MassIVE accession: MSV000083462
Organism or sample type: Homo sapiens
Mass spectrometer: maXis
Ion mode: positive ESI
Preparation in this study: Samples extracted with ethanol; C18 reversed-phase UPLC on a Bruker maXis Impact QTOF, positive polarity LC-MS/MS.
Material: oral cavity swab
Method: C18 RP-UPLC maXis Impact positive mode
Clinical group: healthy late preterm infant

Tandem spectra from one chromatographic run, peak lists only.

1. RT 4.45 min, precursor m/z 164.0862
77.0425 = 196,
95.0537 = 303,
105.0392 = 1000,
106.0437 = 61

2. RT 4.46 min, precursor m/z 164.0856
77.0427 = 220,
95.0537 = 318,
96.0578 = 22,
105.0396 = 1000,
106.0437 = 83

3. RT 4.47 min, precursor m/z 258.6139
95.0542 = 42,
105.0383 = 1000,
106.0409 = 85,
160.9976 = 55,
163.0820 = 463,
164.0851 = 52,
179.0100 = 109,
197.0194 = 212,
215.0318 = 344,
216.0349 = 28

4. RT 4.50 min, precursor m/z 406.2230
95.0536 = 72,
105.0379 = 124,
105.0734 = 87,
107.0913 = 217,
109.0705 = 67,
121.0701 = 58,
121.1067 = 70,
125.0997 = 64,
131.0909 = 265,
137.1012 = 63,
149.0666 = 141,
149.1018 = 1000,
150.1039 = 185,
167.1161 = 55,
189.1205 = 58,
209.1279 = 66,
215.0295 = 87,
227.1356 = 57,
235.0983 = 52,
269.1497 = 71,
285.0736 = 62,
404.2721 = 57

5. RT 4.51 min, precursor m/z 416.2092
99.0488 = 113,
105.0379 = 527,
107.0910 = 52,
123.0857 = 56,
125.1009 = 92,
141.0951 = 69,
145.0563 = 81,
149.0669 = 1000,
149.1030 = 72,
150.0686 = 152,
163.0829 = 119,
165.1345 = 57,
193.0965 = 95,
197.0207 = 69,
207.1521 = 50,
209.1229 = 59,
215.0329 = 118,
233.1111 = 64,
258.1135 = 121,
295.0980 = 108,
296.1117 = 217,
313.1087 = 92

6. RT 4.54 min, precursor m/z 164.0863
77.0428 = 215,
95.0538 = 291,
96.0573 = 21,
105.0397 = 1000,
106.0435 = 73

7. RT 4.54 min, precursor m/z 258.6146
77.0433 = 31,
95.0539 = 56,
105.0386 = 1000,
106.0422 = 94,
160.9984 = 76,
163.0829 = 330,
164.0855 = 34,
179.0098 = 192,
197.0211 = 329,
198.0250 = 30,
211.0362 = 37,
215.0326 = 531,
216.0351 = 42,
229.0486 = 29,
233.0424 = 35

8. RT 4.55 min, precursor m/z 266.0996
77.0428 = 72,
95.0544 = 108,
105.0392 = 1000,
106.0405 = 54,
130.9856 = 178,
132.9820 = 51,
136.9739 = 52,
146.9805 = 68,
148.9959 = 238,
150.9910 = 766,
151.9942 = 97,
163.0834 = 197,
164.0845 = 41,
169.0018 = 444,
182.9836 = 43,
191.0240 = 96,
200.9924 = 46,
209.0354 = 360,
210.0352 = 42,
212.9933 = 178,
231.0040 = 49,
253.0273 = 308

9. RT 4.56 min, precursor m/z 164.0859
77.0427 = 216,
95.0535 = 305,
96.0566 = 22,
105.0396 = 1000,
106.0431 = 77

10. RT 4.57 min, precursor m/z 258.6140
77.0430 = 25,
95.0538 = 45,
105.0385 = 1000,
106.0423 = 99,
149.0190 = 22,
151.0347 = 24,
160.9983 = 78,
163.0825 = 340,
164.0856 = 45,
179.0091 = 193,
193.0250 = 21,
197.0209 = 362,
198.0244 = 27,
211.0373 = 36,
215.0320 = 568,
216.0349 = 49,
229.0479 = 36,
233.0436 = 37

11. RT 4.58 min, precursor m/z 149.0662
77.0437 = 173,
95.0531 = 281,
96.0559 = 31,
105.0395 = 1000,
106.0431 = 123,
149.0668 = 234

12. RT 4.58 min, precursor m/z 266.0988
77.0423 = 52,
95.0527 = 100,
97.0689 = 53,
105.0384 = 1000,
107.0902 = 58,
130.9845 = 109,
137.0023 = 65,
148.9955 = 185,
150.9898 = 708,
163.0802 = 109,
167.0085 = 58,
169.0018 = 287,
182.9804 = 73,
187.0104 = 70,
191.0260 = 67,
197.0225 = 73,
200.9922 = 85,
207.0389 = 81,
209.0354 = 282,
212.9918 = 190,
215.0347 = 69,
253.0252 = 151

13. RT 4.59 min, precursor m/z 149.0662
77.0428 = 180,
78.0476 = 30,
95.0530 = 354,
96.0561 = 28,
105.0397 = 1000,
106.0426 = 94,
149.0659 = 128

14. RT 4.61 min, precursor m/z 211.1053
77.0424 = 48,
95.0534 = 103,
105.0384 = 1000,
106.0415 = 53,
149.0660 = 487,
150.0696 = 45,
152.0690 = 49,
209.0712 = 25

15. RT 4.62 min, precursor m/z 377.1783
105.0383 = 210,
145.0771 = 79,
160.9984 = 97,
173.0566 = 32,
179.0098 = 198,
191.0676 = 103,
197.0209 = 386,
197.0920 = 224,
206.0973 = 113,
209.0777 = 117,
215.0323 = 630,
216.0351 = 55,
233.0430 = 49,
255.0649 = 48,
258.1130 = 1000,
259.1158 = 53,
277.0872 = 84,
295.0984 = 492,
296.1023 = 66,
313.1097 = 278,
314.1126 = 40,
319.0623 = 33

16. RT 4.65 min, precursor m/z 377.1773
105.0383 = 261,
145.0768 = 108,
160.9980 = 107,
173.0558 = 42,
179.0092 = 259,
191.0672 = 108,
197.0208 = 508,
197.0921 = 240,
198.0244 = 45,
206.0971 = 149,
209.0774 = 114,
215.0320 = 828,
216.0341 = 58,
233.0430 = 55,
255.0650 = 46,
258.1127 = 1000,
259.1151 = 48,
277.0867 = 106,
295.0975 = 604,
296.1011 = 73,
313.1088 = 346,
314.1132 = 44

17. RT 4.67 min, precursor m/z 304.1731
105.0379 = 419,
149.0654 = 235,
160.9984 = 165,
173.0556 = 118,
179.0082 = 309,
191.0678 = 143,
197.0202 = 430,
207.0619 = 80,
209.0808 = 93,
215.0318 = 1000,
216.0338 = 102,
217.0822 = 109,
229.0836 = 145,
231.0975 = 234,
237.1094 = 97,
239.1034 = 113,
247.0993 = 232,
251.1052 = 102,
269.1156 = 344,
271.1339 = 115,
287.1277 = 625,
295.0965 = 124

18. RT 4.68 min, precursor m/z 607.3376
133.0907 = 25,
247.0953 = 50,
261.1192 = 101,
262.1205 = 34,
269.1165 = 54,
287.1270 = 77,
351.1951 = 89,
365.1490 = 117,
366.1549 = 171,
367.1540 = 69,
367.2229 = 57,
369.2098 = 328,
370.2125 = 74,
371.2207 = 21,
387.2198 = 1000,
388.2240 = 209,
389.2251 = 43,
605.3566 = 22,
607.3325 = 87

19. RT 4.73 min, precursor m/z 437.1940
105.0389 = 88,
105.0734 = 53,
107.0892 = 67,
117.0753 = 62,
125.0999 = 47,
149.0632 = 65,
151.0826 = 70,
157.1071 = 56,
175.1178 = 70,
193.1310 = 49,
215.0325 = 47,
231.1091 = 48,
235.1412 = 52,
251.1369 = 61,
285.0818 = 57,
317.1468 = 109,
377.1713 = 356,
378.1702 = 49,
417.2753 = 95,
435.2581 = 597,
435.2876 = 1000,
437.1974 = 528

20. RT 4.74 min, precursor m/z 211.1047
77.0426 = 59,
95.0530 = 114,
105.0379 = 1000,
105.0742 = 21,
106.0429 = 64,
149.0655 = 535,
150.0691 = 38

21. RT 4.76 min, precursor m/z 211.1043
77.0418 = 48,
95.0536 = 119,
105.0378 = 1000,
106.0423 = 57,
149.0654 = 485,
150.0681 = 34

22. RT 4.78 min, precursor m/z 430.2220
89.0635 = 41,
105.0375 = 141,
113.0640 = 59,
115.0438 = 27,
131.0908 = 28,
133.1077 = 56,
149.0654 = 1000,
150.0690 = 90,
157.1071 = 33,
159.0719 = 47,
175.1186 = 196,
193.0941 = 44,
227.1356 = 45,
235.1414 = 341,
236.1446 = 42,
247.1265 = 26

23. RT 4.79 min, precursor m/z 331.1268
95.0888 = 32,
97.0691 = 32,
105.0376 = 305,
106.0413 = 24,
121.1034 = 21,
123.0847 = 44,
141.0970 = 23,
149.0654 = 1000,
150.0679 = 80,
197.0177 = 23,
215.0301 = 39,
331.1265 = 328

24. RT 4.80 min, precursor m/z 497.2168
117.0741 = 81,
131.0910 = 21,
133.1059 = 34,
157.1070 = 29,
175.1187 = 83,
235.1423 = 29,
257.1224 = 31,
259.1037 = 833,
260.1081 = 121,
261.1190 = 1000,
262.1228 = 112,
317.1484 = 57,
377.1708 = 133,
378.1728 = 26,
437.1947 = 187,
438.1966 = 47,
497.2185 = 202

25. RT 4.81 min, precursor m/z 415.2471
79.0581 = 69,
81.0731 = 67,
83.0897 = 204,
93.0733 = 76,
95.0528 = 72,
97.1049 = 581,
105.0378 = 219,
107.0897 = 232,
117.0751 = 92,
125.1008 = 1000,
126.1038 = 76,
135.0868 = 137,
143.1121 = 66,
149.0646 = 405,
153.0963 = 109,
171.1077 = 321,
175.1185 = 94,
189.1190 = 492,
227.1364 = 373,
245.1422 = 68,
261.1190 = 162,
415.2471 = 389

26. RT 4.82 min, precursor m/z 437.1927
97.1046 = 259,
98.1084 = 144,
125.1008 = 569,
126.1039 = 342,
135.0867 = 131,
171.1081 = 313,
172.1121 = 168,
175.1181 = 237,
189.1188 = 489,
190.1230 = 359,
227.1365 = 662,
228.1402 = 609,
235.1417 = 393,
245.1474 = 667,
246.1502 = 730,
247.1531 = 139,
317.1469 = 150,
377.1691 = 295,
435.1776 = 1000,
435.2510 = 370,
435.2824 = 212,
437.1914 = 137

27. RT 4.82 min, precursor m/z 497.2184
117.0744 = 38,
131.0899 = 25,
175.1168 = 34,
235.1416 = 27,
259.1034 = 876,
260.1063 = 142,
261.1191 = 1000,
262.1230 = 117,
317.1466 = 39,
377.1701 = 61,
378.1756 = 28,
437.1917 = 110,
438.1976 = 28,
495.2696 = 24,
497.2169 = 126

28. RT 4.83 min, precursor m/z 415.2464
79.0579 = 77,
81.0718 = 82,
83.0885 = 227,
97.1052 = 603,
98.1088 = 93,
105.0365 = 124,
107.0893 = 187,
109.1041 = 58,
125.1009 = 1000,
135.0848 = 116,
143.1109 = 74,
149.0657 = 139,
153.0971 = 132,
171.1090 = 214,
175.1184 = 69,
189.1183 = 420,
215.0301 = 59,
227.1356 = 312,
235.1465 = 60,
261.1182 = 304,
285.0745 = 67,
415.2441 = 240

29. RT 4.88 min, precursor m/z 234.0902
105.0387 = 121,
149.0187 = 227,
153.0281 = 282,
155.0447 = 145,
165.0326 = 187,
167.0311 = 170,
171.0391 = 463,
181.0585 = 94,
183.0390 = 154,
189.0498 = 1000,
193.0457 = 155,
197.0558 = 131,
199.0693 = 86,
201.0493 = 177,
207.0614 = 298,
209.0561 = 395,
215.0281 = 170,
215.0668 = 149,
217.0828 = 88,
219.0628 = 80,
227.0668 = 914,
228.0681 = 111

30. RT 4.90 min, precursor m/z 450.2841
83.0893 = 38,
97.1049 = 147,
107.0889 = 60,
125.1006 = 382,
135.0847 = 45,
143.1110 = 45,
153.0961 = 56,
163.0815 = 33,
171.1074 = 248,
189.1192 = 439,
190.1213 = 37,
213.1206 = 29,
227.1361 = 1000,
228.1401 = 146,
245.1470 = 601,
246.1503 = 108,
263.0880 = 38,
397.2362 = 196,
398.2370 = 42,
415.2480 = 300,
416.2531 = 65,
447.2505 = 59

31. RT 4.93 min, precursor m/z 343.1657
93.0713 = 34,
97.1063 = 34,
105.0374 = 1000,
105.0743 = 31,
106.0395 = 64,
107.0910 = 33,
121.1059 = 30,
123.0835 = 60,
125.1008 = 72,
135.0857 = 44,
149.0652 = 36,
153.0972 = 31,
155.1134 = 33,
156.0868 = 106,
157.0902 = 48,
163.0813 = 922,
164.0843 = 93,
193.1304 = 38,
204.0505 = 39,
215.0321 = 82,
245.0779 = 34,
285.1087 = 48

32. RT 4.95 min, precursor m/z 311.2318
81.0732 = 102,
91.0585 = 80,
93.0730 = 86,
95.0526 = 87,
95.0885 = 91,
105.0375 = 516,
105.0732 = 67,
107.0903 = 120,
109.1061 = 114,
119.0902 = 65,
123.0847 = 74,
125.0639 = 131,
125.1002 = 128,
135.1228 = 69,
147.1215 = 72,
149.0647 = 1000,
150.9881 = 66,
151.1173 = 69,
155.1110 = 72,
197.0187 = 78,
275.2127 = 84,
293.2223 = 86

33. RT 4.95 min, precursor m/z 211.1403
77.0423 = 69,
95.0529 = 100,
105.0374 = 1000,
106.0413 = 60,
149.0651 = 466,
150.0686 = 42

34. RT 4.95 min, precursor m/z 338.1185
95.0519 = 279,
105.0363 = 751,
107.0894 = 303,
109.0703 = 255,
109.1049 = 324,
148.9944 = 237,
150.9877 = 324,
153.0939 = 276,
159.0859 = 246,
163.1179 = 255,
197.0170 = 333,
212.9956 = 243,
215.0282 = 688,
235.0938 = 333,
247.0970 = 462,
285.0808 = 340,
318.2536 = 462,
335.1951 = 372,
336.1957 = 727,
336.2313 = 288,
336.2651 = 547,
338.1198 = 1000

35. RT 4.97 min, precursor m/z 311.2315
81.0733 = 86,
95.0530 = 102,
95.0885 = 77,
97.0676 = 67,
99.0839 = 73,
105.0375 = 624,
107.0897 = 99,
109.1046 = 102,
123.0844 = 84,
125.0639 = 123,
135.0848 = 84,
135.1213 = 83,
137.0988 = 81,
145.1055 = 94,
147.0849 = 65,
149.0653 = 1000,
163.1186 = 71,
165.0964 = 84,
209.1250 = 75,
215.0315 = 110,
235.0926 = 150,
293.2184 = 98

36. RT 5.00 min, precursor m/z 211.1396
77.0418 = 49,
81.0345 = 21,
83.0527 = 27,
91.0571 = 23,
95.0523 = 157,
105.0375 = 1000,
106.0409 = 42,
149.0643 = 432,
150.0675 = 34

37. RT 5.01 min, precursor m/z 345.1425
93.0737 = 32,
95.0891 = 32,
105.0375 = 1000,
106.0421 = 95,
111.0849 = 33,
121.0695 = 39,
125.0998 = 39,
131.0884 = 31,
135.0488 = 236,
149.0638 = 185,
150.0698 = 39,
161.1038 = 32,
163.0811 = 835,
163.1181 = 40,
164.0849 = 98,
165.1302 = 34,
179.0753 = 255,
193.1280 = 50,
211.1402 = 68,
215.0304 = 34,
293.2201 = 47,
345.1421 = 165

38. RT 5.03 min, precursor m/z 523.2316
105.0385 = 63,
117.0739 = 209,
143.0889 = 108,
157.1044 = 86,
159.1248 = 73,
201.1335 = 244,
215.0285 = 92,
261.1203 = 79,
283.1389 = 112,
284.1429 = 62,
285.0689 = 88,
313.1083 = 95,
331.0724 = 67,
343.1592 = 112,
403.1870 = 362,
404.1875 = 108,
463.2071 = 782,
464.2115 = 196,
520.3093 = 119,
521.2908 = 123,
521.3293 = 191,
523.2299 = 1000

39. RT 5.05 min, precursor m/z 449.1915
97.1050 = 16,
105.0365 = 28,
121.1057 = 34,
123.0851 = 18,
125.0996 = 42,
139.1164 = 47,
149.0652 = 16,
149.1003 = 20,
171.1068 = 27,
189.1170 = 30,
203.1316 = 41,
215.0287 = 17,
227.1358 = 64,
233.0853 = 18,
241.1518 = 58,
245.1455 = 86,
259.1635 = 57,
333.1050 = 204,
334.1096 = 44,
411.2520 = 24,
447.2519 = 58,
449.1919 = 1000

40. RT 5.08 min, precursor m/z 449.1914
107.0887 = 16,
121.1051 = 23,
125.1009 = 44,
139.1169 = 42,
149.0654 = 16,
163.0797 = 20,
189.1165 = 35,
203.1350 = 37,
227.1353 = 48,
233.0854 = 28,
241.1530 = 64,
245.1454 = 55,
259.1606 = 47,
261.1177 = 13,
333.1045 = 273,
334.1081 = 43,
411.2517 = 15,
429.2587 = 14,
447.2044 = 12,
447.2477 = 43,
447.3000 = 26,
449.1918 = 1000

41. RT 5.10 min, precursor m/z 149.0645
77.0418 = 255,
95.0519 = 326,
105.0385 = 1000,
106.0438 = 63,
149.0647 = 193

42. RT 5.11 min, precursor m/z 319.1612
105.0373 = 117,
106.0417 = 26,
123.0834 = 27,
125.1004 = 26,
129.0736 = 24,
147.0838 = 30,
149.0654 = 91,
149.0987 = 24,
150.0690 = 75,
151.0738 = 47,
167.0684 = 31,
191.0719 = 28,
197.0181 = 63,
197.1212 = 206,
215.0305 = 122,
215.0730 = 34,
261.1508 = 35,
317.1819 = 26,
319.1611 = 1000

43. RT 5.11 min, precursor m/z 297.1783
81.0729 = 77,
93.0738 = 102,
95.0880 = 155,
105.0372 = 1000,
107.0890 = 73,
109.1053 = 123,
119.0926 = 86,
121.1063 = 112,
123.1192 = 73,
133.0712 = 106,
133.1043 = 116,
135.0855 = 67,
135.1208 = 87,
137.1012 = 100,
151.1135 = 84,
160.9947 = 89,
163.0803 = 462,
179.0090 = 147,
189.0978 = 118,
196.1246 = 77,
197.0173 = 322,
215.0294 = 532

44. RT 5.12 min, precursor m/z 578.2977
95.0513 = 54,
143.0891 = 207,
159.1213 = 72,
183.1223 = 101,
201.1335 = 350,
219.1452 = 42,
227.1334 = 57,
261.1179 = 590,
261.1555 = 108,
262.1212 = 132,
321.1809 = 55,
337.1148 = 1000,
338.1187 = 308,
339.1189 = 61,
343.1630 = 58,
365.1474 = 246,
366.1499 = 114,
403.1838 = 64,
463.2048 = 141,
523.2297 = 171,
575.3325 = 89,
576.3356 = 50

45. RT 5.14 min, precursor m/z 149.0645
77.0416 = 269,
95.0524 = 341,
96.0567 = 29,
105.0382 = 1000,
106.0404 = 71,
149.0642 = 180

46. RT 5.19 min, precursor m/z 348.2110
83.0890 = 32,
95.0900 = 33,
105.0370 = 143,
109.1031 = 39,
113.0636 = 1000,
114.0653 = 71,
121.0325 = 261,
121.1067 = 38,
123.0862 = 40,
135.0506 = 34,
137.0983 = 34,
149.0644 = 294,
163.0825 = 38,
165.0610 = 299,
166.0637 = 32,
173.1259 = 51,
197.0205 = 48,
215.0300 = 89,
231.0600 = 33,
233.1638 = 32,
333.2165 = 40,
346.1433 = 40

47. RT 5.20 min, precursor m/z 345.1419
95.0884 = 21,
105.0369 = 222,
113.0638 = 26,
149.0642 = 38,
163.0805 = 190,
183.1795 = 63,
209.0657 = 24,
240.2390 = 1000,
241.2420 = 215,
242.2444 = 22

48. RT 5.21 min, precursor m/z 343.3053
95.0878 = 26,
105.0364 = 182,
149.0633 = 26,
163.0799 = 166,
183.1805 = 51,
240.2392 = 1000,
241.2428 = 153

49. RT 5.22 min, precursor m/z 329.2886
84.0838 = 228,
93.0740 = 23,
95.0541 = 30,
95.0878 = 44,
105.0366 = 321,
107.0886 = 22,
109.1038 = 38,
119.0879 = 22,
121.0318 = 119,
121.1054 = 25,
123.0845 = 32,
125.0990 = 48,
130.0900 = 119,
131.0898 = 22,
133.1049 = 26,
137.0994 = 25,
147.1177 = 46,
149.0643 = 1000,
150.0663 = 53,
155.1124 = 37,
165.0600 = 138,
215.0285 = 24

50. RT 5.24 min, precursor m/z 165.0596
56.9692 = 53,
65.0427 = 47,
77.0418 = 246,
84.9631 = 77,
92.0300 = 38,
93.0380 = 47,
95.0525 = 425,
98.9810 = 49,
100.9929 = 48,
105.0387 = 1000,
106.0405 = 137,
111.0483 = 163,
114.0424 = 174,
121.0328 = 782,
122.0352 = 35,
156.0388 = 57,
165.0576 = 77

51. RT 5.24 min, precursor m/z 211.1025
77.0409 = 41,
95.0520 = 112,
105.0371 = 1000,
106.0387 = 48,
149.0640 = 470,
150.0674 = 38,
152.0659 = 23

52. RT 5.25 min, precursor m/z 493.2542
99.0461 = 52,
105.0365 = 57,
121.0321 = 59,
125.1015 = 41,
149.0633 = 112,
163.0775 = 48,
163.1160 = 39,
175.1133 = 45,
215.0295 = 43,
233.0841 = 43,
245.1484 = 45,
249.1170 = 470,
261.1196 = 46,
267.0613 = 59,
267.1284 = 78,
285.0697 = 86,
287.1269 = 39,
303.1955 = 41,
305.1465 = 207,
333.1748 = 48,
491.2776 = 198,
493.2534 = 1000

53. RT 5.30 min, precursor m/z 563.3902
97.1051 = 13,
125.0993 = 30,
153.0963 = 12,
171.1071 = 27,
185.0863 = 12,
189.1158 = 25,
201.1321 = 13,
213.1192 = 13,
227.1341 = 104,
228.1365 = 14,
245.1467 = 22,
261.1151 = 26,
321.1821 = 11,
323.1903 = 23,
337.1162 = 15,
353.1045 = 12,
355.1848 = 12,
373.1985 = 25,
397.2335 = 30,
415.2430 = 30,
561.3523 = 38,
563.3899 = 1000

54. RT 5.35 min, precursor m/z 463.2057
105.0376 = 10,
125.0978 = 6,
135.0844 = 6,
149.0635 = 19,
153.0961 = 5,
157.1014 = 6,
163.0798 = 10,
197.0146 = 6,
207.1088 = 6,
209.1266 = 6,
233.0850 = 40,
261.1160 = 7,
277.1938 = 6,
285.0710 = 6,
313.1075 = 6,
347.1184 = 198,
347.2060 = 7,
348.1235 = 27,
461.1846 = 8,
461.2246 = 11,
461.2645 = 23,
463.2054 = 1000

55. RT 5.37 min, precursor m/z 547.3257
105.0364 = 47,
125.0992 = 71,
143.0731 = 76,
143.1130 = 45,
157.0881 = 60,
171.1070 = 90,
189.1163 = 154,
199.1018 = 57,
213.1185 = 58,
227.1352 = 188,
233.0854 = 178,
245.1457 = 106,
261.1177 = 129,
307.1975 = 117,
309.2158 = 48,
337.1133 = 1000,
338.1155 = 219,
341.2052 = 48,
355.2237 = 46,
359.2154 = 65,
387.2464 = 47,
545.3149 = 80

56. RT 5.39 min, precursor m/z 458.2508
105.0365 = 185,
107.0882 = 46,
125.0981 = 67,
133.1052 = 61,
135.1190 = 48,
137.0985 = 36,
149.0638 = 1000,
150.0673 = 118,
159.0702 = 37,
163.0798 = 239,
164.0822 = 49,
173.0852 = 56,
193.0909 = 75,
227.1369 = 112,
233.0867 = 63,
245.1438 = 45,
253.1487 = 41,
255.1679 = 73,
261.1200 = 56,
263.0874 = 42,
347.1189 = 79,
455.2388 = 63

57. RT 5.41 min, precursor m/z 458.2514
81.0747 = 63,
95.0873 = 61,
105.0371 = 456,
125.0976 = 107,
127.0782 = 153,
133.1036 = 68,
135.1207 = 135,
145.1043 = 66,
147.1207 = 76,
149.0641 = 1000,
150.0685 = 142,
163.0800 = 640,
164.0830 = 67,
173.0857 = 65,
189.1151 = 72,
191.1145 = 66,
217.1494 = 68,
227.1339 = 114,
243.0944 = 89,
255.1633 = 104,
261.1288 = 91,
425.2621 = 64

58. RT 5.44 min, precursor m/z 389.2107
126.0108 = 245,
140.0088 = 1000,
149.0125 = 289,
154.0070 = 771,
163.0117 = 667,
182.0386 = 332,
190.9918 = 257,
191.0448 = 228,
201.0478 = 219,
209.0016 = 362,
210.0707 = 262,
219.0600 = 611,
227.0106 = 165,
237.0696 = 588,
247.0535 = 291,
265.0657 = 490,
283.0764 = 216,
303.1176 = 292,
307.0035 = 348,
321.1299 = 391,
345.0579 = 188,
363.0693 = 283

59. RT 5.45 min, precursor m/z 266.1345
89.0263 = 176,
110.9780 = 159,
114.0106 = 183,
126.0112 = 220,
126.9746 = 243,
128.9894 = 258,
140.0090 = 156,
144.9843 = 278,
147.0007 = 175,
149.0522 = 206,
161.0528 = 119,
162.9955 = 246,
165.0117 = 131,
167.0637 = 181,
179.0645 = 127,
190.9903 = 243,
201.0484 = 335,
207.0622 = 127,
209.0006 = 270,
219.0594 = 1000,
221.0740 = 167,
237.0706 = 939

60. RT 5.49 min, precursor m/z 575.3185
97.1045 = 80,
125.0997 = 118,
143.0744 = 64,
171.1057 = 58,
189.1167 = 191,
199.1030 = 61,
213.1188 = 87,
227.1332 = 474,
228.1367 = 80,
245.1425 = 77,
261.1165 = 964,
262.1196 = 126,
335.0976 = 261,
337.1129 = 1000,
338.1156 = 149,
365.1452 = 318,
369.2001 = 105,
387.2104 = 151,
397.2300 = 80,
415.2428 = 75,
573.3148 = 64,
573.3472 = 63

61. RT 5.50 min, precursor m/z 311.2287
81.0738 = 26,
91.0585 = 32,
93.0740 = 53,
95.0898 = 41,
105.0357 = 380,
105.0742 = 29,
109.1025 = 48,
119.0528 = 177,
119.0890 = 37,
125.0980 = 26,
133.1059 = 34,
135.1211 = 30,
137.1004 = 28,
139.1153 = 42,
145.1031 = 26,
147.0468 = 131,
147.1216 = 26,
149.0634 = 1000,
150.0664 = 53,
155.1122 = 26,
215.0237 = 37,
245.0756 = 36

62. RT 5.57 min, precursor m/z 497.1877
89.0607 = 42,
105.0363 = 37,
133.0864 = 34,
133.1041 = 33,
137.0975 = 36,
147.1204 = 37,
149.1015 = 33,
163.0756 = 29,
171.1179 = 32,
189.1163 = 32,
209.1210 = 33,
229.1667 = 30,
233.0828 = 122,
259.0983 = 31,
261.1152 = 660,
262.1208 = 75,
267.0666 = 35,
285.0718 = 91,
381.1022 = 122,
495.2236 = 40,
495.2753 = 109,
497.1878 = 1000

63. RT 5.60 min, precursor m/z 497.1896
95.0887 = 28,
105.0370 = 33,
125.0983 = 25,
129.0574 = 62,
133.0901 = 31,
149.0638 = 30,
153.0925 = 24,
163.0785 = 28,
167.1106 = 24,
215.0287 = 25,
233.0811 = 24,
261.1158 = 488,
262.1178 = 59,
263.1704 = 25,
267.0571 = 28,
277.0729 = 129,
285.0681 = 56,
303.0360 = 27,
495.2672 = 42,
495.3030 = 48,
495.3490 = 24,
497.1881 = 1000
